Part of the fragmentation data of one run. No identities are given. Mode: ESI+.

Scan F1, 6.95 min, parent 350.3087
{"peak_list": [[98.9682, 32], [107.0642, 32], [127.1440, 55], [133.0831, 150], [134.0908, 29], [151.0948, 999], [152.0977, 81], [154.0133, 29], [183.2043, 85], [201.1646, 41], [207.0182, 49], [227.9016, 35], [248.7524, 43], [271.2553, 43], [331.2808, 38], [333.2982, 314], [334.3037, 147], [348.2768, 36]]}

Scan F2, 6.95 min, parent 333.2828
{"peak_list": [[105.0316, 218], [106.0375, 49], [107.0851, 67], [126.9233, 67], [127.1469, 166], [133.0863, 131], [135.0918, 49], [141.1573, 51], [147.1171, 54], [149.0581, 999], [150.0631, 115], [151.0947, 277], [153.0968, 54], [252.0463, 49], [266.9438, 64], [267.8833, 56], [331.1831, 49]]}

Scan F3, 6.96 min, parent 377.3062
{"peak_list": [[88.9936, 51], [133.0839, 489], [134.0897, 57], [143.1151, 57], [151.0934, 111], [163.1330, 64], [177.1109, 247], [178.0875, 54], [183.2073, 103], [195.1200, 999], [196.1223, 93], [197.1272, 85], [203.0640, 54], [204.8898, 62], [210.1336, 54], [229.9803, 54], [292.1543, 70], [339.1835, 64]]}

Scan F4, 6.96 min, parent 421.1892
{"peak_list": [[105.0286, 284], [106.0364, 149], [133.0840, 475], [134.0885, 163], [179.1770, 156], [184.2108, 163], [187.0811, 198], [191.1741, 177], [195.1198, 248], [202.0594, 184], [229.0737, 156], [239.1465, 999], [240.1485, 156], [281.0524, 205], [309.1864, 177], [311.2735, 213], [337.0996, 220], [388.2504, 163]]}

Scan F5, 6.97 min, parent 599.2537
{"peak_list": [[133.0819, 449], [142.9367, 270], [144.0895, 258], [177.1098, 663], [184.1340, 258], [191.1053, 292], [221.1293, 685], [255.2281, 775], [265.1632, 404], [274.1740, 314], [332.9799, 281], [338.1150, 303], [365.1359, 999], [377.2025, 696], [415.2536, 348], [515.8645, 303], [533.7406, 258], [597.4540, 618]]}

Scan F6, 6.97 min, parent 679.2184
{"peak_list": [[161.0926, 25], [219.0627, 27], [243.0749, 27], [337.1027, 482], [338.1048, 81], [339.1120, 48], [341.1744, 24], [353.2064, 27], [365.1328, 999], [366.1359, 226], [367.1388, 41], [381.1076, 48], [443.1632, 29], [475.3043, 28], [513.2352, 25], [532.3085, 33], [599.6709, 25], [645.2888, 28]]}

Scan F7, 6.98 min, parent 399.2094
{"peak_list": [[105.0316, 880], [123.0382, 176], [145.0624, 105], [163.0720, 95], [177.0876, 999], [178.0938, 100], [199.0731, 95], [218.9538, 105], [249.0502, 105], [296.2946, 114], [357.1894, 124], [358.0730, 105], [379.2806, 95], [397.2861, 138], [397.3462, 114]]}

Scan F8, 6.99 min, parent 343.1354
{"peak_list": [[105.0311, 377], [106.0352, 109], [115.0522, 63], [133.0957, 50], [145.0601, 41], [163.0740, 999], [164.0765, 133], [190.1172, 44], [197.0072, 61], [227.1787, 52], [273.1610, 44], [287.2677, 41], [301.1372, 48], [310.2149, 41], [317.1765, 41], [340.7198, 44], [341.2112, 44], [341.2638, 57]]}

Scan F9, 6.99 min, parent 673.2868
{"peak_list": [[105.0326, 999], [107.0480, 359], [149.0597, 437], [160.1100, 343], [164.0713, 359], [165.0890, 437], [177.0874, 624], [257.1696, 359], [269.1962, 343], [274.0884, 343], [276.1561, 390], [330.2032, 359], [386.1801, 359], [435.2426, 374], [514.2583, 359], [568.2954, 359], [598.6442, 374], [634.4462, 359]]}

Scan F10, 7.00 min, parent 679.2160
{"peak_list": [[133.0870, 32], [178.1644, 31], [197.0064, 33], [221.1377, 65], [242.7310, 31], [243.1463, 33], [253.7567, 33], [255.1458, 32], [337.1021, 481], [338.1027, 117], [338.1479, 32], [365.1335, 999], [366.1378, 309], [366.1863, 54], [548.0328, 33], [649.3610, 32], [675.4312, 32], [676.4622, 44]]}

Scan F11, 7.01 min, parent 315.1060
{"peak_list": [[97.9679, 86], [105.0319, 480], [149.0571, 999], [150.0618, 187], [177.0916, 52], [201.0941, 69], [232.8960, 111], [263.1567, 90], [267.2719, 73], [279.2241, 73], [313.1581, 73]]}

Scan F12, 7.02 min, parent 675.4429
{"peak_list": [[115.0778, 38], [120.0791, 34], [133.0851, 57], [149.0563, 54], [163.0708, 93], [177.1071, 69], [234.1508, 35], [287.2375, 31], [315.1263, 39], [337.1028, 598], [338.1044, 101], [360.1730, 44], [365.1339, 999], [366.1371, 120], [521.2206, 35], [670.4847, 34], [673.2211, 38], [673.4719, 43]]}

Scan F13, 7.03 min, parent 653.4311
{"peak_list": [[133.0846, 81], [155.1008, 30], [163.0725, 25], [219.2010, 25], [238.2205, 30], [293.1847, 24], [321.3220, 25], [337.1024, 999], [338.1059, 246], [339.1015, 59], [354.2272, 24], [365.1291, 48], [377.1617, 28], [415.2933, 27], [569.3100, 28], [633.4399, 28], [644.9478, 50], [645.4473, 42]]}

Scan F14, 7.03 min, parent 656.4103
{"peak_list": [[103.0683, 117], [130.0580, 99], [133.0823, 156], [155.0983, 89], [175.0904, 96], [177.1124, 128], [199.1196, 89], [221.1333, 135], [225.0740, 135], [261.1091, 89], [338.1007, 159], [365.1353, 255], [366.1415, 149], [547.3394, 92], [616.5508, 96], [653.4628, 999], [653.9633, 655], [654.4643, 613]]}

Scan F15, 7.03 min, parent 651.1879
{"peak_list": [[133.0831, 41], [201.1109, 40], [221.1384, 93], [254.1400, 41], [337.1018, 999], [338.1053, 206], [339.1056, 43], [343.1567, 40], [365.1290, 127], [408.3739, 40], [415.8040, 40], [585.4329, 40], [643.9058, 53], [644.9441, 90], [645.4404, 58], [645.9499, 41], [646.4393, 69], [647.4209, 40]]}

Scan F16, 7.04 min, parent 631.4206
{"peak_list": [[99.0433, 27], [124.0813, 28], [133.0826, 27], [261.1075, 250], [262.1110, 65], [337.1031, 100], [369.2727, 26], [383.7504, 28], [409.1211, 161], [410.1220, 69], [412.1364, 31], [487.1936, 26], [507.1953, 126], [566.2686, 26], [622.9340, 132], [623.4407, 76], [624.4320, 47], [629.2335, 999]]}

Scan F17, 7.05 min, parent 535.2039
{"peak_list": [[119.0479, 999], [155.9785, 363], [178.0927, 363], [187.9495, 363], [191.1438, 381], [241.1384, 363], [253.1079, 436], [313.2126, 400], [321.2508, 363], [322.2207, 418], [337.0995, 363], [349.2419, 381], [352.2207, 454], [397.3484, 400], [493.7101, 436], [503.0172, 436], [532.3747, 454], [533.2906, 509]]}

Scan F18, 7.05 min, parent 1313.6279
{"peak_list": [[137.1003, 298], [201.1087, 999], [269.1473, 350], [273.1643, 454], [314.2021, 350], [337.1870, 376], [365.1223, 324], [401.2258, 532], [568.3712, 298], [639.0818, 337], [641.3173, 324], [685.5646, 298], [841.4454, 363], [1076.7667, 337], [1081.8418, 298], [1241.1072, 298], [1310.7388, 363], [1311.7504, 363]]}

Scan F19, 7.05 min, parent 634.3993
{"peak_list": [[105.0306, 75], [133.0892, 155], [175.0940, 67], [177.1084, 163], [325.1919, 104], [337.1015, 581], [365.1335, 80], [378.2011, 70], [546.4142, 67], [599.2763, 83], [614.0013, 67], [622.9384, 171], [623.4388, 94], [631.2416, 126], [631.4470, 999], [631.9501, 386], [632.2300, 115], [632.4526, 262]]}

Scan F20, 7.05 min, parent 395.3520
{"peak_list": [[117.0688, 266], [133.0843, 146], [133.0980, 240], [145.0991, 256], [147.1135, 246], [151.0911, 173], [159.1146, 296], [161.1295, 133], [173.1273, 163], [177.0891, 240], [177.1073, 386], [195.1204, 999], [213.1614, 133], [242.1973, 186], [313.2935, 133], [333.3019, 153], [377.3234, 733], [378.3260, 376]]}

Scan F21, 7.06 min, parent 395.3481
{"peak_list": [[91.0540, 97], [111.1169, 81], [117.0669, 164], [133.0829, 276], [133.0968, 148], [145.1001, 231], [151.0910, 80], [159.1162, 238], [173.1299, 91], [177.1114, 108], [195.1212, 999], [196.1256, 88], [199.1430, 153], [241.1926, 121], [275.2731, 81], [289.2847, 78], [377.3228, 480], [378.3263, 179]]}

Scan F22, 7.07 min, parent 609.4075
{"peak_list": [[163.0727, 786], [164.0765, 295], [221.1139, 221], [233.0720, 205], [298.3135, 221], [311.2524, 270], [313.2690, 229], [321.1048, 213], [370.1353, 221], [395.3662, 999], [396.3690, 319], [503.3146, 344], [571.3615, 213], [595.3145, 270], [600.9230, 360], [601.4255, 319], [602.4301, 254], [603.8914, 213]]}

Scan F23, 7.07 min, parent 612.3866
{"peak_list": [[133.0818, 201], [144.0729, 126], [161.1306, 136], [177.0938, 316], [226.9841, 131], [309.2039, 146], [377.1925, 131], [379.1299, 136], [395.3649, 527], [396.3673, 246], [419.2086, 136], [422.3080, 131], [569.2961, 141], [600.9131, 206], [603.4008, 181], [609.4353, 999], [609.9386, 703], [610.4427, 296]]}

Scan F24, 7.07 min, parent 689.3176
{"peak_list": [[105.0295, 557], [137.0562, 604], [157.1005, 488], [172.1209, 465], [177.0851, 999], [178.0875, 976], [181.0928, 534], [209.1319, 511], [213.1590, 534], [215.0616, 488], [239.0868, 511], [365.1292, 836], [387.2365, 557], [458.3419, 557], [476.2847, 511], [526.2392, 488], [529.7341, 604], [686.3890, 650]]}

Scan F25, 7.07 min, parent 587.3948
{"peak_list": [[102.0628, 154], [124.0806, 248], [133.0838, 348], [149.1376, 117], [311.2573, 108], [317.7044, 131], [337.0960, 163], [338.2212, 108], [351.1880, 108], [365.1349, 131], [542.8233, 113], [552.4495, 136], [564.9969, 136], [578.9053, 999], [579.4091, 519], [579.9042, 285], [581.3971, 276], [584.3069, 158]]}

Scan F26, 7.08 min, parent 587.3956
{"peak_list": [[102.0637, 245], [105.0662, 245], [111.0801, 284], [133.0838, 705], [146.0917, 264], [177.1110, 363], [210.1107, 245], [285.2799, 304], [307.2633, 313], [333.1922, 313], [351.2702, 245], [377.1993, 235], [385.2564, 235], [440.2513, 255], [479.2574, 245], [484.2846, 235], [578.9133, 705], [579.4112, 999]]}

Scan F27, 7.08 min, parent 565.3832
{"peak_list": [[129.0534, 151], [133.0849, 610], [144.0753, 163], [177.1107, 476], [219.1718, 151], [287.2039, 151], [289.1533, 227], [333.1848, 244], [337.0984, 227], [375.1994, 174], [458.8232, 163], [545.8492, 273], [556.8987, 999], [557.4023, 976], [557.8959, 337], [559.3726, 453], [559.8731, 186], [562.3963, 186]]}

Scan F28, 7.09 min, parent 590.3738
{"peak_list": [[122.0655, 82], [124.0814, 111], [133.0843, 219], [177.1089, 178], [221.1318, 93], [285.2754, 82], [305.2071, 99], [399.1831, 102], [441.1779, 82], [557.3345, 79], [567.2916, 108], [578.9099, 222], [579.4103, 120], [581.3804, 129], [582.3795, 123], [587.4213, 639], [587.9225, 999], [588.4285, 207]]}

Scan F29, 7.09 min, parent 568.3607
{"peak_list": [[117.0872, 94], [133.0846, 132], [134.0898, 104], [221.1368, 96], [333.1870, 79], [371.7874, 85], [377.2114, 96], [421.2431, 102], [426.2396, 70], [556.8941, 307], [557.3963, 221], [557.8973, 138], [558.4020, 87], [559.3745, 136], [559.8730, 179], [565.4094, 999], [565.9098, 666], [566.4121, 692]]}

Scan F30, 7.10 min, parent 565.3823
{"peak_list": [[124.0823, 182], [133.0827, 751], [144.0729, 266], [166.0868, 157], [177.1085, 430], [197.2222, 194], [333.1880, 224], [337.1015, 297], [365.1314, 236], [396.2793, 163], [546.3607, 206], [548.3978, 206], [556.8949, 999], [557.3992, 848], [557.9041, 557], [559.3752, 333], [559.8765, 236], [563.3871, 212]]}

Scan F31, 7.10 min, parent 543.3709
{"peak_list": [[133.0837, 250], [177.1091, 143], [188.1077, 107], [221.1373, 270], [327.7764, 111], [337.1002, 127], [436.7767, 155], [443.7538, 123], [510.0077, 155], [534.8824, 999], [534.9418, 119], [535.3834, 531], [535.8809, 313], [536.7410, 115], [537.3594, 610], [537.8607, 131], [538.3580, 258], [540.4519, 127]]}

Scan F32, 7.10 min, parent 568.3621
{"peak_list": [[102.0655, 154], [144.0729, 82], [163.0746, 91], [177.1089, 116], [221.1379, 85], [265.1634, 91], [333.1898, 185], [443.3031, 104], [556.8990, 242], [557.3978, 264], [557.9065, 214], [558.3908, 107], [559.3709, 204], [559.8784, 141], [560.8789, 94], [565.4088, 798], [565.9116, 999], [566.4098, 346]]}

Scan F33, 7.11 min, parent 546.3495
{"peak_list": [[127.1452, 68], [133.0821, 101], [177.1112, 63], [232.1230, 65], [337.0979, 135], [402.2063, 60], [421.2368, 58], [439.2510, 70], [534.8817, 442], [535.3853, 471], [535.8820, 218], [536.3853, 96], [537.3578, 223], [537.8568, 202], [538.3604, 106], [543.3967, 999], [543.8987, 630], [544.3965, 468]]}

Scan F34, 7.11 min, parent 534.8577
{"peak_list": [[133.0832, 874], [135.0918, 600], [155.1058, 600], [177.1072, 999], [274.1643, 725], [285.2731, 700], [295.6856, 749], [325.1899, 650], [349.7649, 700], [377.2122, 925], [426.7321, 625], [439.7382, 625], [445.7791, 674], [506.9358, 625], [511.5435, 625], [513.3734, 674], [531.8393, 874], [533.3271, 775]]}

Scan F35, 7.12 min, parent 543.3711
{"peak_list": [[133.0830, 274], [285.2749, 156], [337.1016, 204], [378.2127, 115], [428.2612, 124], [436.7719, 140], [490.8560, 127], [507.4936, 121], [512.8644, 115], [519.0078, 102], [534.8828, 999], [535.3828, 926], [535.8910, 270], [536.3922, 146], [536.8871, 108], [537.3596, 531], [537.8621, 270], [541.4298, 121]]}

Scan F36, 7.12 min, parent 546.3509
{"peak_list": [[125.0621, 83], [221.1382, 103], [333.1795, 89], [334.1891, 121], [337.1016, 304], [389.7089, 83], [439.2472, 141], [513.3884, 112], [534.8784, 247], [535.3846, 347], [535.8801, 138], [536.3890, 115], [537.3579, 362], [537.8592, 121], [543.3943, 548], [543.8962, 999], [544.3244, 100], [544.3986, 422]]}

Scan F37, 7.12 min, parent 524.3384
{"peak_list": [[133.0835, 102], [177.1100, 152], [241.2501, 61], [243.1556, 73], [415.2610, 59], [417.2310, 61], [512.8688, 449], [513.3707, 525], [513.8716, 196], [514.3680, 66], [515.3473, 417], [515.8492, 188], [516.3496, 139], [521.2153, 324], [521.3819, 999], [521.8846, 780], [522.2197, 228], [522.3851, 291]]}

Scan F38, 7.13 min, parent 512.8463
{"peak_list": [[105.0274, 390], [133.0828, 509], [177.0914, 999], [232.1297, 440], [265.1614, 549], [275.1625, 290], [285.2735, 340], [371.7832, 380], [403.7027, 280], [406.2492, 320], [406.7426, 450], [407.2681, 330], [417.2364, 479], [440.3093, 310], [499.2287, 350], [501.8206, 410], [504.3614, 819], [509.8358, 430]]}

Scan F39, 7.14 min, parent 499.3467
{"peak_list": [[117.0871, 40], [133.0838, 145], [177.0888, 159], [188.0992, 46], [276.1529, 43], [305.7471, 39], [320.6793, 44], [327.7560, 57], [384.2328, 51], [392.7444, 61], [393.2501, 41], [395.2264, 59], [490.8568, 999], [491.3572, 328], [491.8598, 176], [493.3343, 382], [493.8343, 147], [496.4172, 42]]}

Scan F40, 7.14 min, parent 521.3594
{"peak_list": [[102.0637, 140], [133.0849, 280], [177.0899, 192], [177.1100, 153], [232.1290, 94], [285.2719, 114], [298.1693, 153], [333.1854, 114], [353.7299, 94], [414.7589, 98], [415.2814, 91], [417.2381, 133], [421.2564, 104], [512.8708, 999], [513.3712, 608], [513.8737, 221], [515.3456, 579], [515.8484, 241]]}

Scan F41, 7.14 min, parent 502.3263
{"peak_list": [[133.0836, 252], [144.0744, 142], [221.1341, 170], [265.1631, 145], [392.7509, 179], [395.2222, 183], [482.8400, 140], [490.8545, 973], [491.3588, 997], [491.8558, 248], [492.3573, 140], [493.3339, 811], [493.8353, 468], [494.3365, 233], [494.8374, 153], [499.3687, 705], [499.8723, 999], [500.3724, 438]]}

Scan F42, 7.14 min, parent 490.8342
{"peak_list": [[98.1038, 267], [133.0816, 345], [134.0899, 345], [177.1109, 611], [188.1033, 267], [210.1134, 250], [221.1351, 250], [265.1569, 439], [285.2799, 250], [309.1875, 396], [327.7584, 422], [328.2589, 379], [329.2983, 301], [333.1906, 284], [384.2336, 413], [392.7472, 646], [395.2217, 999], [482.3521, 267]]}

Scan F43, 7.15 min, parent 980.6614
{"peak_list": [[124.0437, 714], [133.0797, 927], [134.0885, 999], [283.1547, 749], [291.8723, 856], [296.3046, 749], [359.0332, 749], [365.1354, 821], [396.8810, 749], [523.8111, 749], [551.7768, 749], [556.9869, 821], [597.3171, 821], [661.9814, 785], [749.4288, 714], [809.8157, 714], [901.6456, 749], [963.6733, 856]]}

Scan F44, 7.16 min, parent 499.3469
{"peak_list": [[105.0305, 131], [111.0419, 83], [129.0542, 112], [133.0856, 210], [177.0895, 302], [178.0921, 90], [201.1106, 129], [228.1284, 84], [273.1705, 121], [328.1831, 103], [377.2002, 100], [395.2271, 103], [401.2173, 127], [490.8577, 999], [491.3545, 353], [491.8561, 129], [493.3331, 289], [493.8381, 105]]}

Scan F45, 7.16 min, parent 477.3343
{"peak_list": [[133.0835, 167], [177.1084, 92], [199.1225, 48], [285.2736, 49], [333.1883, 75], [362.2204, 58], [362.7198, 62], [370.7347, 113], [371.2330, 50], [373.2128, 82], [460.3269, 90], [468.8423, 999], [469.3427, 620], [469.8466, 159], [470.3540, 59], [471.3200, 657], [471.8187, 222], [472.3256, 101]]}

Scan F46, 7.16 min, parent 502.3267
{"peak_list": [[102.0636, 393], [133.0833, 279], [177.0885, 326], [201.1111, 175], [254.1419, 175], [273.1669, 241], [285.2777, 213], [329.3043, 232], [490.8562, 999], [491.3558, 308], [491.8575, 364], [492.8687, 218], [493.3309, 478], [493.8342, 473], [494.3333, 331], [499.3696, 615], [499.8679, 824], [500.3721, 293]]}

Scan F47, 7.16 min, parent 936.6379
{"peak_list": [[117.0903, 704], [131.0622, 522], [133.0832, 976], [177.1093, 590], [217.1543, 476], [307.2701, 567], [348.0986, 522], [362.0343, 522], [396.3921, 545], [517.2294, 522], [577.2648, 567], [659.0841, 726], [706.6038, 500], [862.6802, 545], [919.6403, 999], [920.6419, 840], [932.5107, 590], [934.5506, 726]]}

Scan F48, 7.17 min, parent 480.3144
{"peak_list": [[133.0849, 160], [243.1518, 122], [285.2784, 128], [362.2184, 90], [370.7331, 117], [373.2094, 132], [373.7106, 106], [460.8379, 100], [468.8424, 820], [469.3448, 547], [469.8436, 200], [470.3369, 100], [471.3214, 999], [471.8249, 336], [472.3253, 174], [477.3562, 387], [477.8558, 408], [478.3564, 135]]}

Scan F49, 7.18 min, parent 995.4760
{"peak_list": [[105.0322, 198], [111.0427, 267], [129.0523, 155], [177.0896, 999], [183.1001, 144], [201.1102, 505], [255.1575, 151], [273.1676, 464], [377.1934, 625], [401.2138, 245], [473.2723, 239], [577.2986, 312], [601.3206, 249], [602.3235, 143], [777.4022, 165], [801.4258, 254], [977.5082, 198], [978.5106, 147]]}

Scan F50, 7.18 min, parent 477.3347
{"peak_list": [[94.0178, 80], [102.0637, 65], [172.1235, 62], [210.1105, 72], [327.7619, 106], [339.7256, 67], [362.2185, 114], [362.7270, 106], [443.3602, 104], [446.8221, 91], [457.3208, 96], [460.3284, 158], [468.8443, 999], [469.3448, 272], [469.8441, 163], [471.3216, 241], [471.8194, 101], [472.3288, 80]]}

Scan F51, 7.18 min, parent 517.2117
{"peak_list": [[105.0338, 311], [111.0412, 144], [129.0524, 169], [147.0279, 119], [177.0895, 999], [178.0919, 208], [201.1093, 233], [257.0688, 216], [273.1670, 272], [275.0787, 280], [328.1839, 114], [377.1918, 150], [379.1011, 105], [385.1146, 133], [401.2092, 89], [439.1618, 122], [457.1780, 216], [458.1802, 122]]}

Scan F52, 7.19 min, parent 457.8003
{"peak_list": [[133.0827, 147], [177.1096, 74], [325.2852, 72], [328.2613, 61], [340.2072, 168], [340.7075, 65], [351.1992, 130], [351.6964, 103], [377.2095, 67], [438.3171, 72], [446.8289, 412], [447.3306, 448], [447.8311, 148], [449.3067, 999], [449.8097, 695], [450.3106, 125], [455.3407, 274], [455.8477, 116]]}

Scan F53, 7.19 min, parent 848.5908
{"peak_list": [[133.0833, 280], [161.1180, 86], [175.1258, 80], [177.1091, 232], [279.2242, 86], [285.2755, 266], [286.2794, 152], [309.1910, 145], [329.2994, 104], [382.9917, 100], [427.2047, 111], [464.2176, 86], [689.2872, 90], [746.5474, 83], [831.5998, 999], [832.6110, 512], [833.6116, 239], [834.6108, 249]]}

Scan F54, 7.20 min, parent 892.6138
{"peak_list": [[115.0736, 205], [117.0892, 178], [133.0821, 205], [161.1205, 178], [234.0079, 196], [285.2793, 196], [309.1830, 205], [337.0961, 205], [353.2128, 205], [397.2536, 232], [521.3071, 214], [596.8851, 250], [614.2137, 196], [726.8458, 196], [772.7449, 187], [853.1943, 205], [875.6254, 999], [876.6217, 286]]}

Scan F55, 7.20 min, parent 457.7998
{"peak_list": [[105.0336, 145], [133.0873, 145], [177.1099, 160], [221.1366, 256], [340.2069, 189], [351.1956, 223], [425.3083, 178], [438.3223, 167], [438.8146, 163], [439.3563, 160], [446.8306, 594], [447.3319, 695], [447.8307, 245], [449.3077, 999], [449.8120, 371], [450.3144, 219], [455.3425, 327], [455.8444, 227]]}

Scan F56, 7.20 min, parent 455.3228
{"peak_list": [[131.0691, 92], [141.1115, 76], [161.1306, 76], [175.0205, 101], [271.1180, 89], [285.2747, 85], [340.2097, 136], [348.7305, 79], [423.3649, 111], [439.3626, 180], [446.8308, 999], [446.8923, 85], [447.3300, 338], [447.8344, 225], [448.3345, 152], [449.3098, 490], [449.8113, 297], [453.3438, 85]]}

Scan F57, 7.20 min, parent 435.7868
{"peak_list": [[133.0847, 271], [177.1122, 114], [188.0998, 90], [232.1247, 86], [243.1460, 86], [318.1924, 98], [327.2109, 100], [329.1884, 173], [393.2062, 136], [424.8202, 217], [425.3172, 126], [425.8174, 217], [427.2926, 999], [427.7944, 377], [428.2941, 166], [429.3030, 110], [433.3309, 108], [433.8242, 90]]}

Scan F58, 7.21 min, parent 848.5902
{"peak_list": [[117.0908, 84], [133.0830, 297], [177.1089, 88], [221.1351, 122], [238.9424, 98], [265.1632, 196], [282.9708, 95], [285.2660, 125], [309.1865, 81], [332.8931, 95], [352.8891, 81], [395.3696, 78], [515.2690, 125], [831.6038, 999], [832.6028, 385], [833.6105, 128], [834.6153, 108], [845.5190, 159]]}

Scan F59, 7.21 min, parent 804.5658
{"peak_list": [[114.1329, 64], [133.0832, 175], [161.1128, 61], [177.1118, 156], [222.1487, 61], [263.2374, 61], [265.1620, 77], [285.2763, 119], [311.1543, 77], [329.3070, 185], [365.1317, 106], [559.2463, 64], [573.3524, 98], [591.3569, 77], [787.5803, 999], [788.5775, 493], [789.5861, 69], [801.4839, 69]]}

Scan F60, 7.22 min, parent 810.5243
{"peak_list": [[141.0912, 141], [307.1831, 136], [363.2157, 126], [365.1481, 115], [368.2193, 115], [408.3501, 131], [412.9915, 120], [443.2724, 115], [479.2225, 115], [496.3026, 120], [552.3188, 126], [613.3270, 136], [789.5798, 246], [806.6036, 999], [806.8427, 146], [807.5508, 141], [807.6118, 727], [808.6127, 324]]}

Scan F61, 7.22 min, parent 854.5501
{"peak_list": [[105.0321, 418], [111.0440, 581], [115.0737, 527], [125.0622, 263], [133.1004, 209], [177.0885, 999], [201.1097, 590], [315.1806, 672], [316.1943, 218], [337.1047, 254], [377.1886, 400], [378.1906, 336], [515.2906, 481], [577.2936, 245], [643.3345, 254], [662.1044, 236], [850.6405, 327], [851.6426, 309]]}

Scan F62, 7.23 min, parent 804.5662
{"peak_list": [[131.0681, 97], [133.0838, 465], [146.1133, 66], [163.1406, 66], [177.1108, 239], [205.1403, 66], [221.1352, 224], [265.1594, 149], [285.2758, 266], [327.1956, 83], [329.3015, 134], [373.3253, 134], [397.2564, 73], [591.3618, 71], [743.5438, 78], [787.5745, 999], [788.5742, 729], [789.5841, 132]]}

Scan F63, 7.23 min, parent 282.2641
{"peak_list": [[97.1008, 216], [111.1134, 221], [121.0980, 345], [123.1136, 607], [125.1298, 211], [135.1145, 607], [139.1126, 417], [149.1305, 283], [155.1454, 227], [156.1388, 206], [167.1401, 335], [170.1529, 268], [177.1586, 293], [210.1855, 247], [226.2121, 345], [247.2411, 999], [265.2491, 916], [266.2518, 247]]}

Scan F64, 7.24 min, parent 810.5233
{"peak_list": [[133.0797, 216], [135.0779, 295], [141.1077, 250], [221.1187, 216], [239.1606, 216], [286.2746, 238], [307.2597, 227], [337.0945, 216], [339.0810, 250], [359.1953, 227], [462.7108, 227], [474.2650, 318], [584.0871, 272], [585.3852, 250], [781.8073, 261], [806.6134, 999], [806.9046, 227], [807.6138, 670]]}

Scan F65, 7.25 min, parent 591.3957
{"peak_list": [[95.0853, 33], [105.0672, 34], [107.0478, 76], [109.0955, 25], [111.1131, 46], [121.0995, 24], [135.1115, 42], [147.1172, 24], [156.0904, 25], [157.0985, 35], [197.1292, 34], [271.2016, 31], [393.3425, 33], [411.3599, 999], [412.3627, 268], [413.3665, 52], [429.3694, 133], [430.3755, 52]]}

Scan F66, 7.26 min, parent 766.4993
{"peak_list": [[112.0461, 588], [119.0921, 617], [155.0935, 764], [171.0662, 705], [177.1019, 676], [249.1101, 588], [270.9641, 941], [283.1883, 646], [283.9516, 970], [310.2152, 588], [321.1121, 588], [393.2220, 588], [449.3098, 617], [456.3224, 646], [745.5570, 999], [762.0796, 646], [763.4878, 705], [763.5847, 617]]}

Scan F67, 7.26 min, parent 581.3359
{"peak_list": [[105.0315, 500], [148.0930, 545], [260.0056, 590], [267.1564, 999], [305.2522, 431], [307.0891, 454], [337.0981, 454], [337.2640, 477], [338.1116, 477], [353.0722, 431], [371.2317, 727], [377.1891, 772], [394.2398, 431], [426.6747, 431], [440.2679, 477], [483.3737, 568], [534.7383, 431], [557.6677, 454]]}

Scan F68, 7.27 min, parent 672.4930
{"peak_list": [[133.0836, 143], [162.1139, 51], [163.0731, 61], [175.0925, 66], [177.1087, 187], [221.1357, 139], [239.1453, 60], [265.1657, 63], [285.2750, 166], [309.1875, 83], [329.3023, 116], [330.2997, 84], [353.2188, 61], [459.2808, 109], [655.4949, 999], [656.5007, 429], [657.5032, 103], [669.4116, 60]]}

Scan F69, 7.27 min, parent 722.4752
{"peak_list": [[105.0316, 641], [146.0893, 343], [214.1182, 388], [257.2081, 328], [285.2699, 358], [286.2849, 507], [335.9474, 477], [337.1013, 462], [338.1122, 477], [381.1066, 701], [429.3690, 388], [499.2970, 388], [546.3127, 373], [718.5569, 895], [719.3153, 522], [719.5609, 999], [720.2980, 343], [720.5654, 462]]}

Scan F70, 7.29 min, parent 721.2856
{"peak_list": [[105.0479, 534], [123.0405, 534], [166.0946, 488], [173.0900, 488], [177.0908, 790], [265.0891, 534], [288.2561, 604], [338.1139, 604], [346.1394, 534], [365.1327, 999], [382.1167, 511], [389.2188, 488], [418.3543, 511], [421.2098, 534], [470.3160, 534], [555.4493, 511], [640.0729, 534], [646.2697, 534]]}

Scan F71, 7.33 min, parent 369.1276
{"peak_list": [[105.0321, 940], [115.0096, 93], [123.0434, 235], [167.0002, 173], [177.0889, 999], [178.0908, 164], [185.0118, 170], [203.0201, 235], [211.0655, 90], [227.0560, 127], [239.0627, 195], [257.0687, 380], [258.0657, 145], [275.0769, 117], [308.1247, 130], [361.0949, 411], [362.1111, 105], [367.2050, 99]]}

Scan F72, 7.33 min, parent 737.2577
{"peak_list": [[93.0660, 302], [124.0747, 263], [177.0908, 999], [181.9688, 276], [233.1813, 329], [257.9929, 329], [279.0281, 276], [289.1748, 329], [300.1810, 263], [361.2479, 263], [400.0759, 276], [414.3865, 263], [428.0349, 329], [594.1759, 736], [599.9342, 263], [717.4955, 434], [731.4517, 263], [735.4883, 329]]}

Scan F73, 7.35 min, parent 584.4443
{"peak_list": [[111.0466, 59], [117.0931, 50], [123.0439, 48], [133.0838, 83], [169.0801, 48], [177.0853, 55], [177.1086, 109], [215.1288, 52], [285.2724, 147], [309.1838, 103], [329.3015, 109], [371.2201, 95], [480.4005, 71], [556.9543, 54], [567.4453, 999], [568.4467, 151], [581.3624, 759], [582.3685, 595]]}

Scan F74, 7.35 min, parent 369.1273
{"peak_list": [[105.0330, 363], [109.0984, 272], [177.0897, 918], [178.0921, 333], [185.0097, 373], [203.0244, 252], [257.0659, 323], [258.1112, 212], [263.0504, 212], [269.0724, 313], [275.0801, 505], [289.0397, 424], [293.1714, 222], [308.1230, 242], [337.3188, 222], [362.0912, 313], [366.1364, 575], [367.1395, 999]]}

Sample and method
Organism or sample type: Homo sapiens
MS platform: maXis
Material: skin swab
Project: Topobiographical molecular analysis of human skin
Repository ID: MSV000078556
